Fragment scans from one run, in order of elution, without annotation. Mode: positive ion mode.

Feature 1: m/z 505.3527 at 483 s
strong (>30%): 505.3519
medium (5-30%): 108.0584 181.0504 225.1049 235.1116 249.1042 286.9135 414.7717 419.2966 460.8120 464.3683 490.7964 503.3291
weak (<5%): 156.9447 222.1126 223.1219 251.9779 260.8531 406.7885 419.4966 422.8040 503.4044

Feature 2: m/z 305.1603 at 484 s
strong (>30%): 158.9595 204.0719 277.9288 278.8923 280.9592 285.2955
medium (5-30%): 239.0070

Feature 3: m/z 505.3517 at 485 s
strong (>30%): 505.3489
medium (5-30%): 179.1030 463.3558 481.3662 491.8478 503.3685
weak (<5%): 163.0694 179.0712 251.1229 275.1280 325.2065 343.8775 410.3571 414.2730 415.3127 439.1447 470.7968 481.3364 488.1782 489.3863 493.2900 503.3149

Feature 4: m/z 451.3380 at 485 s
strong (>30%): 449.3213 451.3415
medium (5-30%): 205.0251 217.2007 275.1584 295.0417 331.2150 337.9416 370.2404 374.9000 407.9803 431.8068
weak (<5%): 217.0922 348.7880

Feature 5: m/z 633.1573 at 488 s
strong (>30%): 633.1503
medium (5-30%): 151.1096 189.1055 201.0690 205.1910 206.1996 209.0821 216.0696 319.0571 356.2106 357.1630 357.2117 360.2213 423.3725 427.3589 460.7692 470.3422 481.2519 502.8573 515.3188 545.7650 631.4158

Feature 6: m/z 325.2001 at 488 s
strong (>30%): 325.1994
medium (5-30%): 84.9365 177.0070 261.8736 267.2716 294.8499 302.0196
weak (<5%): 187.0243 219.8802

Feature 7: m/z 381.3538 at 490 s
strong (>30%): 147.1157 381.3545
medium (5-30%): 81.0676 105.0697 111.1176 137.1358 145.1020 179.1814 199.1496 222.2341 235.9108 236.1520 249.2590 261.2599 297.2559 337.1977 341.2502 342.2284 359.2502 368.1323 370.2212 379.2855

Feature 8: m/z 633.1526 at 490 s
strong (>30%): 224.1332 410.9456 461.3240 631.4370 633.1562
medium (5-30%): 173.1089 191.1772 195.0909 233.2171 322.1682 329.2310 331.2191 349.1565 361.0417 368.2802 403.2805 435.2977 553.9553 593.4169 615.2738 615.4294 621.4326

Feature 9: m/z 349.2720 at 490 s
strong (>30%): 113.0647 219.1390 239.8696 321.8954 339.8018 347.2501 347.2874

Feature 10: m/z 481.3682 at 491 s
strong (>30%): 209.1213 245.0865 300.8863 397.2505 413.2474 437.7281 441.1548 464.7638 479.2483 479.3026 479.3803
medium (5-30%): 276.0356 444.4056

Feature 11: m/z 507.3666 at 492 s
strong (>30%): 507.3656
medium (5-30%): 195.0933 371.2095 462.8091 487.8309 488.9695 505.3561
weak (<5%): 159.0769 185.8906 277.1847 311.2949 372.8347 431.3050 440.7971 442.8147 449.3206 479.3375 481.5116 484.3857 487.3310 504.3781 505.3882

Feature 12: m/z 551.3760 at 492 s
strong (>30%): 549.3752 549.4190
medium (5-30%): 85.0297 105.0722 136.0906 265.1461 267.1178 276.8638 307.1279 319.9248 341.3017 383.2184 399.8265 421.2437 436.2397 453.9386 481.1055 491.3415 502.8848 516.9142 528.0020 549.5081

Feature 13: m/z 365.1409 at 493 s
strong (>30%): 365.1361
medium (5-30%): 184.8878 261.2666 279.9068 300.8822 363.3096

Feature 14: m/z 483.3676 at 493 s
strong (>30%): 481.3609
medium (5-30%): 109.1028 141.0393 145.0962 173.1149 183.1772 219.0594 222.8873 227.0876 229.1364 252.1510 302.1340 313.2744 384.3097 418.7913 425.3421 436.8501 447.3858 464.3506 467.3575 467.3916 481.4640

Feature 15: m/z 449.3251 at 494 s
strong (>30%): 449.3272
medium (5-30%): 99.0782 232.1736 249.0609 273.1068 303.8411 334.2128 364.0005 397.2530 434.3695 447.2915 447.4873
weak (<5%): 180.0111 394.7708 421.1017

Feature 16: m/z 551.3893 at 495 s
strong (>30%): 549.3776 551.3953
medium (5-30%): 179.0659 191.1018 207.0648 211.1324 252.9695 339.9176 368.6755 393.3180 453.9496 457.7656 461.3534 491.3438 493.0038 527.2752 531.2963 536.8263 536.9962 544.8853 545.9547 549.4368

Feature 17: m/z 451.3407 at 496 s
strong (>30%): 451.3398
medium (5-30%): 160.0844 199.1433 209.1517 274.9256 321.0211 339.2538 356.0997 370.7849 384.8144 386.8848 420.8571 423.1330 433.3250 433.3610 435.3569 449.3369
weak (<5%): 374.8451

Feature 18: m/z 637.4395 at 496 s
strong (>30%): 263.1248 635.4476 637.4456
medium (5-30%): 190.9034 191.1778 229.1538 239.2384 259.1598 267.0475 325.2007 354.8214 361.2293 375.2570 382.9671 391.2783 463.7594 469.5724 475.3484 477.2808 485.3407 602.7753 634.4480

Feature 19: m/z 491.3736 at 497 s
strong (>30%): 235.1330 491.3702
medium (5-30%): 236.1313 400.8353 489.3522
weak (<5%): 123.0790 241.9170 251.0729 320.8518 340.6951 375.3250 381.8021 416.8405 416.8797 428.8333 433.3290 433.8210 444.7229 446.1258 471.0148 473.3505 488.3449

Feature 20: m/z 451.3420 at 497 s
strong (>30%): 451.3402
medium (5-30%): 95.0492 113.1354 140.9840 187.1479 213.1656 393.3465 402.8664 448.3645
weak (<5%): 201.1618 384.7683 384.8452 388.9804 393.2961 447.4761

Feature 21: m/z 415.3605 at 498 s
strong (>30%): 151.1515 155.0861 181.1006 197.1375 225.1657 249.0506 253.2025 262.1102 273.2432 317.0914 337.2935 338.8690 379.3368 397.3702 413.2616 413.2823 413.3385
medium (5-30%): 373.2013

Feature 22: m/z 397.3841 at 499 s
strong (>30%): 397.3840
medium (5-30%): 85.1034 93.0721 99.1179 189.1721 199.1440 236.9896 244.2025 258.2305 261.2606 297.2488 363.3142 395.2928 395.3620
weak (<5%): 147.1170 182.8185 223.9266 225.2722

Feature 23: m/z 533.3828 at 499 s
strong (>30%): 533.3786
medium (5-30%): 209.1060 249.1092 289.1840 300.1041 303.1993 314.9496 322.0886 370.9967 397.3819 444.7805 478.3623 531.3663 531.4166
weak (<5%): 264.8434

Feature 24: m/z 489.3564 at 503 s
strong (>30%): 233.1159 489.3522
medium (5-30%): 235.1227 275.2347 277.0862 281.9114 327.2790 377.1172 412.3632 442.7737 469.3638 472.7856 473.3150 487.3353 487.3841
weak (<5%): 138.9336 235.2745 265.2792 300.8897 310.3044 345.2493 384.1318

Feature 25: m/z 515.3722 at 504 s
strong (>30%): 233.1120 515.3731
medium (5-30%): 123.0792 154.0256 165.0847 234.1250 235.1024 261.1124 261.1497 263.1277 375.2262 387.8362 422.7933 496.4041 498.9908 500.3639 512.6885 513.3424 513.3887
weak (<5%): 321.1405 369.1837 468.7991

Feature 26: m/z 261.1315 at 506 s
strong (>30%): 261.1283
medium (5-30%): 170.1317 177.0686 238.8600 238.9152 244.9706
weak (<5%): 259.0941

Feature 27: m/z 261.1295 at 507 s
strong (>30%): 261.1293
medium (5-30%): 202.8951 220.9105
weak (<5%): 185.2192

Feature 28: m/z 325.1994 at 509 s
strong (>30%): 325.1990
medium (5-30%): 90.9816 163.1464 176.0232 185.0306 235.8823 270.1076 278.9066 308.0316 310.8539

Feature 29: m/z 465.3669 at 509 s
strong (>30%): 465.3663
medium (5-30%): 81.0703 127.0384 207.1443 237.9036 267.0165 278.9072 309.1488 328.9911 423.3169 463.3401
weak (<5%): 90.9747 378.9785 429.1943

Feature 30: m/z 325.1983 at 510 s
strong (>30%): 325.2015
medium (5-30%): 158.9628 190.8958 229.0973 267.0550 278.9054 300.0791 307.2927

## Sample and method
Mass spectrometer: maXis
Run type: blank
Method: C18 reverse phase, ESI positive, maXis
Project: Shiseido skin samples
